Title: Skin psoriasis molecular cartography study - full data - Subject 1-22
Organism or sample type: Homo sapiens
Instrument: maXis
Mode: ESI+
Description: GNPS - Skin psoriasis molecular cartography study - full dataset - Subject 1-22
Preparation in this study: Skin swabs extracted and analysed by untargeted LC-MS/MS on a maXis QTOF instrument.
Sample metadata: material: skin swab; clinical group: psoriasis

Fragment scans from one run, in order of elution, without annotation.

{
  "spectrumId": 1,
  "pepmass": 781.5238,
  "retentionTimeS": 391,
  "peaks": [[781.530, 1000], [779.583, 31], [779.480, 46], [779.404, 19], [778.587, 20], [777.586, 60], [707.499, 22], [593.365, 19], [521.377, 29], [471.355, 26], [407.227, 21], [244.162, 22], [159.081, 23], [150.061, 22]]
}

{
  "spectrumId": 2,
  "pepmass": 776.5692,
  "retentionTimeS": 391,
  "peaks": [[776.569, 1000], [715.496, 82], [561.971, 67], [553.385, 74], [257.246, 106], [255.113, 72], [242.142, 76], [221.137, 70], [215.126, 70], [191.146, 71], [177.110, 159], [165.124, 129], [117.092, 68], [97.102, 74]]
}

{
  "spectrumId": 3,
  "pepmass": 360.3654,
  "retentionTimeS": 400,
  "peaks": [[360.364, 1000], [357.260, 15], [343.151, 18], [324.361, 22], [322.350, 27], [270.315, 18], [269.310, 20], [268.301, 212], [261.223, 22], [203.104, 14], [179.137, 18], [171.121, 17], [133.088, 25], [91.051, 58]]
}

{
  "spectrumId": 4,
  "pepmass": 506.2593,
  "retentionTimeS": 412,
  "peaks": [[490.233, 165], [489.230, 471], [426.218, 199], [383.162, 154], [369.174, 219], [333.240, 154], [327.217, 179], [255.224, 171], [250.124, 199], [249.111, 535], [149.094, 188], [133.086, 204], [130.059, 171], [105.069, 1000]]
}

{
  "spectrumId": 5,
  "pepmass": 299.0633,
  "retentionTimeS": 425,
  "peaks": [[284.033, 282], [283.026, 423], [282.291, 370], [281.050, 265], [270.002, 282], [268.006, 359], [266.991, 317], [265.013, 294], [257.271, 259], [256.266, 1000], [250.980, 253], [249.993, 335], [213.168, 218], [121.105, 417]]
}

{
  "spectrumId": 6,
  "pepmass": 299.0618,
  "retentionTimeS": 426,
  "peaks": [[299.063, 1000], [284.057, 114], [284.033, 259], [283.039, 254], [266.990, 112], [266.017, 118], [258.270, 85], [257.269, 203], [256.264, 228], [254.967, 116], [248.992, 89], [183.137, 125], [110.070, 143], [95.085, 150]]
}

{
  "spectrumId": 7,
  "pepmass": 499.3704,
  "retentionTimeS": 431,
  "peaks": [[499.376, 1000], [497.360, 129], [497.279, 64], [479.386, 58], [454.255, 49], [445.376, 33], [407.377, 30], [405.358, 83], [289.238, 30], [283.173, 74], [263.192, 44], [243.139, 36], [177.168, 36], [173.123, 34]]
}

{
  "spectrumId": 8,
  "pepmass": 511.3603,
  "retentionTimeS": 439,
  "peaks": [[511.359, 1000], [504.302, 63], [458.389, 52], [325.274, 63], [301.173, 49], [249.158, 52], [245.158, 62], [233.234, 55], [231.138, 75], [194.131, 50], [177.116, 54], [144.088, 50], [121.102, 48], [85.105, 76]]
}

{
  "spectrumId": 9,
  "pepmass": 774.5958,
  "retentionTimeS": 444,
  "peaks": [[774.595, 1000], [758.572, 101], [311.293, 244], [298.275, 98], [295.239, 131], [277.217, 156], [275.160, 97], [184.072, 147], [177.112, 292], [135.080, 93], [133.084, 295], [127.148, 134], [117.091, 169], [89.058, 143]]
}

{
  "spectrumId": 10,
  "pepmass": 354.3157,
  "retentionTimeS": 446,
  "peaks": [[354.320, 850], [332.301, 150], [331.302, 1000], [314.292, 120], [313.287, 102], [268.247, 60], [267.095, 60], [254.145, 77], [251.269, 82], [117.072, 230], [113.082, 65], [101.064, 64], [93.070, 127], [87.025, 77]]
}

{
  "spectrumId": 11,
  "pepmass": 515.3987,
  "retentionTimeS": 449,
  "peaks": [[513.351, 1000], [512.374, 185], [496.334, 174], [480.382, 206], [478.362, 181], [455.319, 185], [359.014, 226], [337.266, 181], [301.217, 178], [217.155, 258], [215.144, 157], [203.185, 192], [158.095, 171], [133.090, 192]]
}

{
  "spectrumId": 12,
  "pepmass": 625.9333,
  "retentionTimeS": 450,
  "peaks": [[625.933, 1000], [623.483, 245], [623.032, 178], [617.412, 280], [421.239, 240], [375.198, 222], [333.186, 162], [300.209, 211], [283.172, 181], [221.137, 174], [177.113, 648], [166.092, 209], [133.088, 763], [89.060, 232]]
}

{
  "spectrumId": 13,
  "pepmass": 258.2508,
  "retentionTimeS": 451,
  "peaks": [[258.253, 1000], [205.182, 159], [173.155, 226], [168.150, 185], [167.139, 104], [163.148, 116], [154.125, 162], [125.099, 111], [117.094, 157], [109.097, 95], [103.070, 134], [99.118, 139], [90.062, 141]]
}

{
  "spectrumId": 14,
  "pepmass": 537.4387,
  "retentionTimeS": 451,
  "peaks": [[535.384, 637], [535.326, 343], [495.453, 358], [403.181, 343], [355.068, 363], [327.205, 975], [299.298, 961], [283.273, 397], [224.064, 417], [211.243, 387], [187.147, 353], [177.115, 1000], [133.088, 422], [126.054, 343]]
}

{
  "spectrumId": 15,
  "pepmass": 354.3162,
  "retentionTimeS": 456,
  "peaks": [[354.319, 907], [349.331, 117], [332.311, 271], [331.307, 1000], [319.293, 105], [313.290, 331], [227.209, 95], [153.161, 105], [149.092, 73], [145.099, 77], [135.082, 95], [121.071, 93], [117.075, 253], [102.040, 123]]
}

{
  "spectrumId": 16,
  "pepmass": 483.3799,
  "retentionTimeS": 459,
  "peaks": [[483.379, 1000], [481.355, 228], [467.400, 17], [362.312, 23], [329.245, 20], [315.235, 19], [303.234, 20], [228.086, 19], [211.146, 17], [201.150, 20], [195.132, 19], [192.110, 24], [171.106, 17], [157.101, 18]]
}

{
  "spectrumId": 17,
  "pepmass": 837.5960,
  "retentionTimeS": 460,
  "peaks": [[837.590, 1000], [835.561, 51], [834.636, 32], [833.638, 24], [674.445, 16], [539.433, 19], [525.364, 16], [522.356, 15], [409.178, 16], [311.239, 18], [287.242, 16], [184.074, 30], [159.117, 19], [151.138, 24]]
}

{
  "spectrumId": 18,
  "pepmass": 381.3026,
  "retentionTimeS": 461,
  "peaks": [[363.208, 682], [362.339, 818], [339.177, 440], [285.152, 1000], [271.166, 818], [109.101, 682], [95.081, 167], [95.048, 743]]
}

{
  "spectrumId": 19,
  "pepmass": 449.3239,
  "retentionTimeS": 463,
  "peaks": [[449.325, 1000], [447.390, 64], [447.309, 175], [434.393, 98], [430.357, 92], [415.302, 78], [367.329, 95], [357.320, 83], [237.100, 62], [227.180, 53], [197.113, 98], [171.115, 121], [141.172, 71], [123.078, 108]]
}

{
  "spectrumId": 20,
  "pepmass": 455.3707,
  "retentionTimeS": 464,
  "peaks": [[453.344, 782], [453.217, 395], [414.328, 387], [319.241, 540], [305.205, 468], [277.208, 411], [232.124, 774], [221.135, 468], [166.979, 428], [165.091, 443], [151.113, 557], [125.098, 1000], [112.082, 597], [97.104, 548]]
}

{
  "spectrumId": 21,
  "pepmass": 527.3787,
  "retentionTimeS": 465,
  "peaks": [[527.386, 1000], [509.393, 622], [468.366, 763], [467.349, 808], [449.350, 323], [339.289, 670], [329.249, 780], [227.125, 526], [219.179, 351], [189.165, 409], [189.115, 440], [187.146, 966], [171.113, 296], [151.113, 581]]
}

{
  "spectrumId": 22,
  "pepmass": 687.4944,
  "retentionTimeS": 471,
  "peaks": [[687.502, 1000], [685.508, 47], [685.443, 104], [685.390, 65], [684.505, 41], [684.438, 42], [335.211, 41], [325.198, 40], [287.137, 53], [283.140, 43], [269.140, 37], [267.163, 41], [181.086, 41], [124.056, 66]]
}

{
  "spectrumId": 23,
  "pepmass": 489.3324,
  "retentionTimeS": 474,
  "peaks": [[489.333, 902], [378.222, 48], [377.206, 110], [361.348, 42], [318.159, 46], [266.087, 71], [265.083, 1000], [249.185, 47], [227.202, 48], [223.050, 53], [217.148, 41], [185.118, 91]]
}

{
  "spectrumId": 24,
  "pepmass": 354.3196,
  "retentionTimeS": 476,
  "peaks": [[354.316, 823], [349.315, 122], [335.330, 94], [332.305, 281], [331.303, 1000], [313.289, 271], [205.170, 83], [147.081, 264], [117.074, 313], [113.028, 84], [99.065, 114], [96.017, 114], [95.016, 89], [89.041, 112]]
}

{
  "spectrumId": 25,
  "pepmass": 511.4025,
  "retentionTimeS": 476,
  "peaks": [[511.396, 1000], [509.651, 64], [509.393, 65], [453.364, 51], [451.358, 169], [354.205, 58], [347.216, 54], [283.182, 54], [203.178, 109], [201.161, 62], [153.164, 58], [138.031, 53], [133.090, 50], [115.111, 69]]
}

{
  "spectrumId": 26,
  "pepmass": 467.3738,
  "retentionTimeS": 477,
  "peaks": [[467.370, 1000], [465.372, 33], [363.257, 30], [355.216, 33], [345.206, 37], [333.212, 32], [210.157, 33], [209.115, 46], [203.173, 50], [182.127, 33], [173.080, 32], [151.162, 33], [141.126, 47], [109.098, 48]]
}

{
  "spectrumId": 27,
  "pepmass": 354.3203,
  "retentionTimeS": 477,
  "peaks": [[354.316, 1000], [349.313, 68], [332.314, 228], [331.303, 847], [331.245, 99], [320.269, 58], [314.286, 97], [313.291, 322], [285.267, 59], [239.219, 70], [227.187, 58], [161.100, 58], [147.090, 73], [99.063, 67]]
}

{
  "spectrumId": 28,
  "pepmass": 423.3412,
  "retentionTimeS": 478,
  "peaks": [[423.344, 1000], [421.374, 106], [421.338, 56], [421.244, 164], [405.371, 53], [307.237, 71], [295.240, 78], [281.191, 56], [213.160, 59], [203.115, 103], [193.085, 94], [124.119, 83], [111.115, 94], [85.101, 91]]
}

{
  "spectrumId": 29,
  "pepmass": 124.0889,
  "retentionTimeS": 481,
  "peaks": [[124.087, 1000], [123.961, 51], [123.091, 151]]
}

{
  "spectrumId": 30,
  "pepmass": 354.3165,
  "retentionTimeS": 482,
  "peaks": [[354.320, 608], [349.327, 121], [335.297, 82], [333.301, 60], [332.307, 226], [331.300, 1000], [313.295, 251], [289.248, 55], [274.236, 70], [205.163, 56], [131.100, 93], [121.075, 77], [101.046, 51]]
}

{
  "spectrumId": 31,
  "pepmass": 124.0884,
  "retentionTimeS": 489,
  "peaks": [[124.189, 11], [124.087, 1000], [124.035, 146]]
}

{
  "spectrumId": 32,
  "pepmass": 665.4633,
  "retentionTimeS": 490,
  "peaks": [[665.466, 1000], [663.465, 196], [662.449, 131], [651.488, 127], [381.232, 76], [339.290, 108], [283.261, 87], [242.150, 77], [227.128, 79], [221.153, 76], [126.062, 80], [125.099, 94], [123.119, 79], [109.100, 107]]
}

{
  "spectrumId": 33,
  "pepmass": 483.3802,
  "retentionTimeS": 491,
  "peaks": [[483.380, 1000], [481.264, 74], [477.844, 100], [437.235, 110], [353.155, 82], [251.201, 71], [225.142, 74], [211.135, 358], [193.122, 67], [176.112, 67], [149.096, 86], [105.068, 92], [99.048, 107], [97.103, 159]]
}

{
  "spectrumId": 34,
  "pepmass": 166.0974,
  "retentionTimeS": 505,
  "peaks": [[166.099, 1000], [148.083, 36], [124.090, 132]]
}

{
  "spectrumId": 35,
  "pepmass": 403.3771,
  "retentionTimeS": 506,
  "peaks": [[401.340, 437], [401.262, 54], [278.138, 221], [275.285, 86], [203.146, 216], [198.240, 239], [177.172, 225], [163.149, 270], [151.099, 1000], [149.030, 338], [133.087, 392], [89.058, 248]]
}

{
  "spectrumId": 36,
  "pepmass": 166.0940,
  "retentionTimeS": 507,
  "peaks": [[151.011, 158], [125.073, 161], [124.087, 1000]]
}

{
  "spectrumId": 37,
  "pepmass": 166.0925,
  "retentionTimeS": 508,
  "peaks": [[125.082, 313], [124.088, 1000]]
}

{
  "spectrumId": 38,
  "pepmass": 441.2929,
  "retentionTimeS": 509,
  "peaks": [[441.298, 1000], [425.375, 157], [423.311, 137], [367.325, 116], [365.320, 93], [303.267, 91], [267.300, 81], [261.263, 91], [253.137, 89], [223.129, 97], [203.177, 103], [196.065, 68], [161.133, 116], [148.118, 95]]
}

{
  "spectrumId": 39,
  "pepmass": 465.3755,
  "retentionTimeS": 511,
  "peaks": [[465.373, 1000], [463.340, 44], [428.256, 35], [403.367, 53], [344.981, 38], [307.165, 60], [299.050, 36], [239.042, 55], [235.129, 38], [231.103, 44], [185.130, 37], [127.136, 45], [127.112, 36], [99.047, 45]]
}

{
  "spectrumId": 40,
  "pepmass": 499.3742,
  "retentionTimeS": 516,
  "peaks": [[499.379, 1000], [497.364, 463], [497.298, 44], [496.395, 44], [483.319, 61], [476.397, 47], [351.230, 81], [253.215, 51], [244.145, 51], [243.137, 104], [225.128, 48], [179.149, 41], [175.128, 52], [123.042, 43]]
}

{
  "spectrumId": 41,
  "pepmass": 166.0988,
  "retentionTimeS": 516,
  "peaks": [[166.098, 1000], [149.081, 20], [124.086, 116]]
}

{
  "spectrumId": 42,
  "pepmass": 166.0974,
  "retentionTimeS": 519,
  "peaks": [[166.099, 1000], [125.071, 24], [124.089, 162]]
}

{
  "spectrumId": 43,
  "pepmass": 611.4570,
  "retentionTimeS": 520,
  "peaks": [[611.450, 1000], [609.440, 41], [483.362, 21], [421.383, 21], [331.177, 27], [325.174, 23], [311.177, 27], [307.156, 22], [269.162, 27], [195.101, 22], [181.083, 39], [175.133, 22], [111.081, 29], [99.045, 22]]
}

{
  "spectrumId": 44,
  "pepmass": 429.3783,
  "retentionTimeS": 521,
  "peaks": [[429.374, 1000], [411.359, 349], [411.130, 74], [395.787, 81], [353.319, 115], [324.331, 91], [211.156, 76], [197.131, 79], [192.110, 74], [177.164, 81], [175.111, 207], [173.135, 113], [171.119, 84], [95.081, 76]]
}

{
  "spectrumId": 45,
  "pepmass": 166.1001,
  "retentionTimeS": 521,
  "peaks": [[166.099, 1000], [124.087, 157]]
}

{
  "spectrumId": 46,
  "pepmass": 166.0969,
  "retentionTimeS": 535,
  "peaks": [[166.100, 1000], [125.082, 117], [124.088, 345], [107.060, 66]]
}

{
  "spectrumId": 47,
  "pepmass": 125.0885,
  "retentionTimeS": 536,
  "peaks": [[125.086, 217], [124.087, 1000]]
}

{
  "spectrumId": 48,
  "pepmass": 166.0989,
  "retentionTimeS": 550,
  "peaks": [[166.099, 1000], [125.084, 19], [124.085, 194], [80.951, 23]]
}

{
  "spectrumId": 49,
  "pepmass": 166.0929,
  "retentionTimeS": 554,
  "peaks": [[125.091, 386], [125.077, 305], [124.086, 1000], [121.086, 248], [85.038, 200]]
}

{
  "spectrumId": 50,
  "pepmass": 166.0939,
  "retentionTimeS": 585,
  "peaks": [[148.096, 448], [125.066, 80], [124.088, 1000]]
}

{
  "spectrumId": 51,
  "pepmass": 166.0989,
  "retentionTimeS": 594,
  "peaks": [[166.098, 1000], [124.086, 430]]
}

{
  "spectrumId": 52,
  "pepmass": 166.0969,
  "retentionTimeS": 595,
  "peaks": [[166.099, 1000], [125.072, 64], [124.087, 123]]
}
